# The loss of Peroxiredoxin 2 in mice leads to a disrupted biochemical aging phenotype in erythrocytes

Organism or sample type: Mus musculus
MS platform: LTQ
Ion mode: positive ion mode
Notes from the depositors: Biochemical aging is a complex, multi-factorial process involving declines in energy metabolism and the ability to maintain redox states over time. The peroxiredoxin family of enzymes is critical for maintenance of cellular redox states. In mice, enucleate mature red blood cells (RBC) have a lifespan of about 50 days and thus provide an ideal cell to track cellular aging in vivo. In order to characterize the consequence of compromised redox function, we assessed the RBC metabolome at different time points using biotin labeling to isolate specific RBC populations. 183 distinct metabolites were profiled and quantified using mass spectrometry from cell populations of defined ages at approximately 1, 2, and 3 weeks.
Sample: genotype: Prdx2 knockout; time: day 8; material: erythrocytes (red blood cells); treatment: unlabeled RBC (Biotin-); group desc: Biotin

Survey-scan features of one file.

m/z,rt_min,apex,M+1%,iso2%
146.2,0.53,6.5e5,-,-
136.9,0.54,9.0e4,-,-
151.0,0.55,1.8e5,-,-
119.0,0.55,9.0e4,-,-
105.0,0.56,1.3e5,15,-
147.1,0.57,5.0e5,10,7
133.0,0.57,1.2e5,12,-
298.2,0.60,6.6e4,21,-
378.8,0.61,1.1e5,-,-
598.6,0.61,9.1e4,-,-
514.7,0.61,8.2e4,-,-
462.7,0.62,1.8e5,11,18
446.7,0.62,1.1e5,10,13
530.6,0.63,1.4e5,11,22
426.7,0.63,8.7e4,-,-
666.6,0.63,7.1e4,16,-
417.3,0.63,6.4e4,-,-
326.7,0.64,3.1e5,7,18
342.7,0.64,2.5e5,7,25
478.7,0.64,2.0e5,11,21
614.6,0.64,1.8e5,10,23
546.6,0.64,1.6e5,15,-
562.6,0.64,1.3e5,21,-
698.5,0.64,1.2e5,23,28
766.5,0.64,1.1e5,21,-
682.5,0.64,1.1e5,-,-
750.5,0.64,8.9e4,17,21
714.5,0.64,8.0e4,18,-
818.4,0.64,7.3e4,14,25
782.5,0.64,6.3e4,-,-
189.2,0.64,1.5e6,-,-
107.0,0.64,8.8e5,-,-
190.8,0.64,6.0e5,3,16
123.0,0.64,4.6e5,-,-
258.9,0.64,3.9e5,-,-
242.9,0.64,3.2e5,-,-
168.8,0.64,2.8e5,-,-
310.8,0.64,2.5e5,9,-
159.0,0.64,2.4e5,-,-
227.0,0.64,2.4e5,-,-
152.8,0.64,2.2e5,5,-
274.8,0.64,1.9e5,8,19
207.0,0.64,1.8e5,-,-
410.7,0.64,1.7e5,13,28
494.6,0.64,1.6e5,-,-
630.5,0.64,1.5e5,17,-
294.9,0.64,9.1e4,9,15
358.8,0.64,8.9e4,-,-
646.5,0.64,8.3e4,25,-
125.0,0.64,8.0e4,-,-
109.0,0.64,7.5e4,-,-
578.6,0.64,7.5e4,31,-
834.4,0.64,7.1e4,-,-
104.1,0.65,7.5e6,6,4
175.0,0.65,1.0e6,7,-
252.9,0.65,1.7e5,-,-
197.1,0.65,8.3e4,-,-
134.1,0.66,3.1e5,-,-
133.2,0.66,9.1e4,-,-
147.1,0.67,5.7e5,-,-
126.1,0.67,1.1e5,-,-
210.1,0.67,3.0e5,-,-
226.1,0.67,1.8e5,-,-
99.2,0.67,8.6e4,-,-
130.9,0.67,7.7e4,-,-
117.0,0.67,6.6e4,-,-
285.2,0.68,1.9e5,-,-
184.1,0.68,1.2e5,-,-
120.1,0.68,8.3e4,-,-
397.0,0.68,7.8e4,23,-
396.1,0.68,6.5e4,-,-
162.1,0.68,1.5e6,9,-
285.9,0.68,1.1e6,9,4
148.1,0.68,4.2e5,10,-
339.1,0.68,1.4e5,18,8
356.1,0.68,1.1e5,-,-
374.9,0.68,9.4e4,18,8
472.7,0.68,7.5e4,18,-
170.1,0.69,4.7e5,13,-
205.1,0.69,3.4e5,10,-
357.0,0.69,3.2e5,15,6
201.9,0.69,2.0e5,-,-
152.1,0.69,1.6e5,-,-
193.1,0.69,7.4e4,11,-
188.0,0.69,6.8e4,-,-
118.1,0.70,1.1e6,8,-
176.1,0.70,1.5e5,11,-
185.1,0.70,6.7e4,-,-
279.0,0.71,7.4e4,-,-
146.1,0.72,7.3e5,-,-
132.1,0.74,3.3e5,-,-
116.1,0.76,4.9e5,-,-
230.1,0.80,5.4e5,14,5
457.1,0.80,1.8e5,27,-
459.1,0.80,7.6e4,24,12
324.2,0.83,7.5e4,-,-
160.1,0.90,1.5e6,9,1
118.1,0.97,1.8e5,-,-
204.1,1.05,6.0e6,10,1
170.1,1.09,8.9e6,9,1
338.7,1.09,3.0e5,17,4
348.1,1.10,6.5e5,13,3
153.1,1.12,2.7e7,6,5
338.0,1.13,3.8e5,16,10
304.1,1.13,7.8e4,-,-
150.1,1.14,5.9e5,-,-
308.1,1.16,1.6e7,13,6
614.8,1.16,1.1e6,29,18
921.6,1.16,3.3e5,53,-
123.1,1.17,4.6e6,7,1
137.1,1.17,1.3e5,-,-
664.0,1.24,2.5e5,32,6
404.1,1.24,1.2e5,26,9
262.2,1.25,1.9e5,11,4
248.2,1.25,1.4e5,16,6
210.0,1.26,7.8e4,18,-
202.2,1.27,2.3e5,17,-
124.1,1.30,8.2e5,6,2
129.1,1.30,6.5e4,-,-
107.1,1.31,3.8e5,6,-
138.9,1.31,2.1e5,8,-
130.1,1.31,2.5e5,10,6
147.0,1.31,1.4e5,-,-
248.2,1.31,6.4e4,22,-
424.1,1.32,7.1e4,20,12
152.1,1.32,6.4e4,-,-
370.9,1.34,7.4e4,29,10
307.2,1.35,1.6e7,15,1
186.1,1.35,8.1e6,10,1
613.1,1.35,6.3e6,31,14
185.2,1.35,3.0e5,-,-
919.7,1.35,3.0e5,-,-
918.9,1.35,2.7e5,-,-
182.2,1.35,1.6e5,17,-
238.1,1.40,8.4e4,21,-
218.2,1.42,9.2e5,12,2
322.1,1.43,9.5e4,18,-
132.1,1.46,4.3e5,-,-
177.1,1.48,1.4e5,21,-
138.2,1.49,9.1e4,-,-
135.1,1.51,2.9e7,7,1
268.9,1.51,7.1e5,13,3
268.2,1.51,1.6e5,-,-
132.1,1.52,6.6e5,12,-
262.2,1.53,6.3e4,21,13
126.1,1.54,9.1e4,-,-
182.1,1.64,1.2e5,-,-
168.1,1.67,9.5e4,-,-
135.1,1.67,5.0e5,-,-
100.2,1.67,7.4e4,-,-
191.1,1.70,9.5e4,-,-
191.1,1.79,1.6e5,18,-
232.2,1.84,1.4e5,16,-
347.0,1.85,6.3e5,17,1
174.1,1.86,1.9e7,9,1
346.1,1.86,1.9e5,-,-
172.3,1.86,1.3e5,-,-
247.1,1.87,8.1e4,20,-
166.1,1.87,4.9e5,14,-
100.1,1.90,9.2e4,-,-
436.1,1.95,8.3e4,21,10
195.1,1.97,7.7e4,-,-
226.0,1.98,1.5e5,12,-
212.0,1.98,1.2e5,-,-
231.1,1.98,6.9e4,-,-
220.1,2.04,2.2e5,13,6
205.1,2.07,1.4e5,20,-
124.1,2.10,6.7e4,-,-
210.1,2.21,1.6e7,13,2
419.0,2.21,1.0e6,23,5
418.2,2.21,2.1e5,-,-
209.3,2.22,1.7e6,-,-
205.1,2.24,1.4e5,-,-
298.1,2.24,1.2e5,19,11
316.2,2.26,7.0e4,17,-
270.0,2.27,1.5e5,18,-
130.2,2.30,7.8e5,11,-
240.1,2.31,6.8e4,20,-
445.1,2.40,7.6e4,23,11
445.1,2.44,8.3e4,21,11
468.0,2.45,1.1e5,21,14
114.1,2.48,3.5e5,10,-
314.1,2.50,1.6e5,17,-
197.0,2.58,1.5e5,-,-
198.0,2.58,6.5e4,-,-
169.1,2.60,4.7e5,-,-
191.1,2.60,1.1e5,-,-
170.1,2.60,1.0e5,-,-
261.1,2.60,8.2e4,16,-
168.2,2.61,8.9e4,-,-
185.1,2.62,9.6e6,10,1
201.9,2.62,1.9e6,10,-
368.8,2.62,1.9e6,17,3
207.1,2.62,5.3e5,13,-
368.0,2.62,5.0e5,-,-
390.9,2.62,3.5e5,21,6
385.7,2.62,1.7e5,-,-
605.9,2.62,1.1e5,34,12
457.1,2.62,1.1e5,-,-
622.8,2.62,7.4e4,23,18
245.0,2.62,7.0e4,-,-
201.3,2.63,4.6e5,-,-
184.2,2.63,3.7e5,-,-
390.2,2.63,1.1e5,-,-
358.0,2.69,1.3e5,17,5
593.7,2.74,1.1e5,37,-
200.0,2.74,4.1e7,11,29
398.8,2.74,5.6e5,32,-
400.7,2.74,3.0e5,41,-
398.1,2.74,1.9e5,-,-
388.2,2.85,7.7e4,19,-
402.2,2.86,9.8e4,24,3
166.1,2.87,6.9e4,-,-
244.0,2.95,8.4e6,15,-
246.0,2.95,7.7e6,10,1
488.5,2.95,1.4e5,29,-
486.6,2.95,1.1e5,-,-
490.6,2.95,7.5e4,21,-
260.2,2.96,1.8e5,16,-
195.9,2.99,1.4e5,-,-
197.1,2.99,1.0e5,-,-
432.2,2.99,6.6e4,24,6
446.2,3.00,8.7e4,16,3
299.1,3.10,7.1e5,19,12
490.2,3.13,6.5e4,30,-
234.0,3.18,1.2e7,10,2
217.1,3.18,5.1e6,10,2
454.8,3.18,1.0e6,19,5
239.1,3.18,5.4e5,16,4
449.7,3.18,5.2e5,20,3
448.8,3.18,1.6e5,-,-
275.9,3.18,1.1e5,-,-
442.1,3.25,9.3e4,42,17
327.0,3.26,2.8e5,20,15
151.1,3.40,9.9e5,20,-
150.2,3.41,1.2e5,-,-
173.0,3.41,7.9e4,-,-
124.1,3.42,7.3e4,-,-
195.0,3.52,6.4e4,-,-
446.9,3.54,9.7e4,-,-
394.5,3.54,6.6e4,-,-
199.0,3.55,3.9e6,15,2
182.2,3.55,1.6e6,15,2
204.1,3.55,5.3e5,21,-
383.9,3.55,8.9e4,41,-
360.2,3.55,7.5e4,-,-
448.0,3.55,7.3e4,48,-
198.0,3.56,1.3e7,-,-
181.1,3.56,5.9e6,-,-
203.1,3.56,1.8e6,-,-
180.2,3.56,9.1e5,-,-
135.1,3.56,7.5e5,-,-
136.2,3.56,1.7e5,17,-
360.7,3.56,1.6e5,-,-
382.8,3.56,1.5e5,-,-
377.6,3.56,1.3e5,-,-
579.1,3.56,1.1e5,53,27
361.7,3.56,9.4e4,-,-
417.2,3.56,8.4e4,34,-
315.0,3.56,7.5e4,-,-
445.9,3.56,1.4e5,-,-
179.2,3.56,1.0e5,-,-
423.2,3.56,9.0e4,-,-
202.1,3.57,1.9e5,-,-
445.0,3.57,1.1e5,-,-
322.1,3.61,7.5e4,-,-
173.0,3.64,1.3e5,-,-
190.0,3.64,6.7e4,-,-
315.9,3.77,1.1e5,17,-
150.2,3.79,9.7e4,-,-
254.0,3.82,1.1e5,-,-
854.6,3.89,1.1e5,31,7
361.1,3.91,8.4e4,29,9
206.1,3.92,9.8e4,-,-
288.2,3.94,3.1e6,16,2
186.1,3.98,6.3e4,-,-
149.0,4.14,6.9e4,-,-
342.1,4.16,1.5e5,23,-
213.0,4.18,3.9e5,15,-
217.1,4.18,1.3e5,-,-
212.0,4.18,1.5e6,-,-
195.2,4.18,3.2e5,-,-
254.0,4.18,8.4e4,-,-
278.2,4.21,1.1e7,21,2
591.0,4.21,1.1e5,48,-
450.1,4.24,5.8e5,24,5
455.2,4.24,4.6e5,23,5
666.2,4.27,2.1e5,36,16
302.2,4.30,8.4e4,30,-
314.2,4.34,8.5e4,28,-
169.1,4.45,8.1e4,-,-
426.1,4.46,6.7e4,23,11
470.1,4.52,1.5e6,24,5
475.2,4.52,5.4e5,24,5
453.2,4.52,9.0e4,46,10
227.0,4.57,2.9e5,18,-
226.0,4.58,9.9e5,-,-
209.1,4.58,1.5e5,-,-
231.1,4.58,1.0e5,-,-
268.0,4.58,7.5e4,-,-
490.0,4.59,5.9e5,24,7
316.2,4.59,4.5e5,25,5
495.1,4.59,1.2e5,25,8
390.0,4.59,1.7e5,-,-
389.1,4.59,1.4e5,-,-
391.0,4.59,9.1e4,28,26
514.1,4.60,6.1e5,27,8
388.2,4.60,8.4e4,-,-
333.0,4.62,8.6e4,26,28
331.0,4.63,2.0e5,-,-
331.9,4.63,1.2e5,-,-
314.1,4.63,9.7e4,-,-
330.3,4.63,9.2e4,-,-
336.2,4.63,7.9e4,-,-
615.2,4.65,3.4e5,45,10
223.0,4.68,4.5e5,16,-
394.5,4.68,7.3e4,-,-
245.1,4.68,6.7e4,-,-
576.6,4.72,8.0e4,-,-
716.1,4.72,7.7e4,-,-
585.3,4.73,1.1e5,-,-
586.3,4.73,8.3e4,45,23
440.2,4.73,6.5e4,-,-
594.2,4.73,1.2e5,61,-
738.1,4.73,8.0e4,62,-
603.0,4.74,1.7e5,50,-
484.2,4.75,8.9e4,26,-
760.2,4.75,8.0e4,-,-
604.9,4.75,7.0e4,27,-
620.7,4.75,3.0e5,46,26
611.9,4.75,2.3e5,55,-
613.8,4.75,8.6e4,-,-
629.4,4.76,2.4e5,57,-
782.3,4.76,1.0e5,56,-
631.3,4.77,1.0e5,40,30
528.2,4.77,8.6e4,35,-
625.9,4.77,7.6e4,34,-
640.1,4.77,7.6e4,-,-
634.9,4.77,6.5e4,-,-
638.3,4.77,2.6e5,-,-
793.2,4.77,8.9e4,-,-
643.5,4.77,7.8e4,-,-
656.0,4.78,3.3e5,49,-
647.1,4.78,3.1e5,56,-
549.6,4.78,1.9e5,-,-
815.2,4.78,1.4e5,58,-
804.3,4.78,1.4e5,-,-
543.0,4.78,1.0e5,-,-
171.2,4.78,9.1e4,-,-
542.3,4.78,7.6e4,-,-
188.1,4.78,7.0e4,-,-
640.4,4.78,6.8e4,-,-
665.6,4.79,2.5e5,46,13
556.9,4.79,1.5e5,-,-
550.5,4.79,1.4e5,-,-
661.2,4.79,1.3e5,-,-
565.8,4.79,1.1e5,39,30
158.2,4.79,1.0e5,-,-
662.1,4.79,9.3e4,-,-
655.4,4.79,6.7e4,-,-
673.5,4.79,3.7e5,-,-
564.3,4.79,3.4e5,-,-
664.7,4.79,3.2e5,-,-
557.8,4.79,1.4e5,-,-
837.3,4.79,1.2e5,73,-
848.2,4.79,1.1e5,-,-
571.6,4.80,2.6e5,-,-
683.2,4.80,2.0e5,-,-
579.9,4.80,1.9e5,-,-
693.0,4.80,1.7e5,35,-
678.8,4.80,1.5e5,32,-
675.4,4.80,1.4e5,-,-
244.2,4.80,1.1e5,-,-
680.7,4.80,7.8e4,-,-
848.8,4.80,7.7e4,84,-
850.7,4.80,6.5e4,-,-
691.0,4.81,3.2e5,-,-
587.1,4.81,2.8e5,32,-
579.0,4.81,2.7e5,-,-
691.4,4.81,2.4e5,-,-
684.0,4.81,2.1e5,67,-
580.7,4.81,1.8e5,-,-
645.6,4.81,1.7e5,-,-
256.0,4.81,1.3e5,-,-
572.3,4.81,1.2e5,-,-
687.5,4.81,1.2e5,-,-
576.2,4.81,1.0e5,-,-
573.3,4.81,1.0e5,-,-
705.2,4.81,9.7e4,-,-
696.2,4.81,9.4e4,-,-
859.3,4.81,9.3e4,-,-
860.4,4.81,8.9e4,69,-
677.3,4.81,7.6e4,-,-
697.3,4.81,7.2e4,-,-
616.2,4.81,4.9e6,37,9
614.3,4.81,3.9e5,-,-
699.8,4.81,2.9e5,-,-
594.4,4.81,2.9e5,47,-
586.3,4.81,2.8e5,-,-
700.8,4.81,2.5e5,67,10
